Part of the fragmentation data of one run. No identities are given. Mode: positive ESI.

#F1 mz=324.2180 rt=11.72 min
80.9482 | 2
84.0822 | 2
86.0997 | 4
102.1284 | 2
121.0319 | 2
127.1002 | 4
138.0894 | 1
149.0228 | 54
152.1029 | 2
157.0889 | 2
180.8966 | 3
205.0106 | 2
205.0837 | 27
222.1218 | 1
223.1070 | 8
263.9797 | 6
264.0205 | 3
264.9679 | 4
279.1629 | 66
282.9383 | 2
307.1984 | 3
324.2152 | 100

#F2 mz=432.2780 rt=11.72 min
88.1142 | 2
102.1298 | 2
107.0866 | 2
111.0695 | 2
119.0849 | 38
133.0840 | 5
133.0950 | 3
135.0777 | 14
154.1190 | 12
281.1346 | 9
301.1330 | 6
397.1952 | 5
397.2086 | 6
397.3235 | 4
415.2083 | 100
415.2412 | 17
415.2698 | 5
432.2804 | 58

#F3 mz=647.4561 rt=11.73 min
235.0608 | 2
347.1568 | 1
385.2211 | 1
441.2788 | 1
441.2975 | 1
587.2292 | 1
587.2686 | 1
591.4124 | 4
647.4603 | 100

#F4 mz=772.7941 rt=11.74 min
71.0870 | 1
97.1015 | 2
111.1171 | 1
123.1236 | 1
139.1479 | 1
184.0707 | 1
184.0799 | 1
195.2144 | 1
279.2284 | 2
298.2681 | 1
298.2854 | 2
307.2627 | 1
335.3629 | 1
347.3659 | 1
389.3918 | 1
475.5282 | 19
492.5493 | 2
503.4839 | 2
517.5071 | 1
643.6411 | 9
755.7687 | 41
772.7923 | 100

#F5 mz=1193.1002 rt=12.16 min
579.5345 | 19
905.8156 | 45
1193.0930 | 100

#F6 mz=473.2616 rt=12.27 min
59.0623 | 11
88.1119 | 4
295.1991 | 1
301.1304 | 2
301.1553 | 1
308.9514 | 1
352.9442 | 1
357.1550 | 1
384.9889 | 1
386.3184 | 1
390.1627 | 1
412.9309 | 1
413.2701 | 32
414.2694 | 4
415.1855 | 1
415.2665 | 4
429.2040 | 1
438.2751 | 1
438.9470 | 1
454.9330 | 1
455.9481 | 1
473.2663 | 100

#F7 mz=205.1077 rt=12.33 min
65.0398 | 2
78.9519 | 2
93.0341 | 2
119.9776 | 2
121.0286 | 5
122.9423 | 4
127.9549 | 1
128.9562 | 1
149.0220 | 100
163.9681 | 15
169.9668 | 3
170.9673 | 3
186.9930 | 3
187.9901 | 1
188.0716 | 2

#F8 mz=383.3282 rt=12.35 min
102.1275 | 1
104.9927 | 1
247.2410 | 1
300.1829 | 1
301.1405 | 91
301.2164 | 1
322.9456 | 1
365.3191 | 1
383.3304 | 100

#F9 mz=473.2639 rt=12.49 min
59.0627 | 10
88.1131 | 3
211.0087 | 1
226.9994 | 1
301.1403 | 3
357.1433 | 2
378.9221 | 1
412.8862 | 1
413.0363 | 1
413.0775 | 1
413.2675 | 29
414.2711 | 4
415.2708 | 2
438.9386 | 1
473.2664 | 100

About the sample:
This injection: method: positive mode QTOF lipidomics; run type: pooled QC
Study: Metabolomics Workbench ST000678 - GNPS - Functional genomics study on Non Alcoholic fatty liver disease (NAFLD)
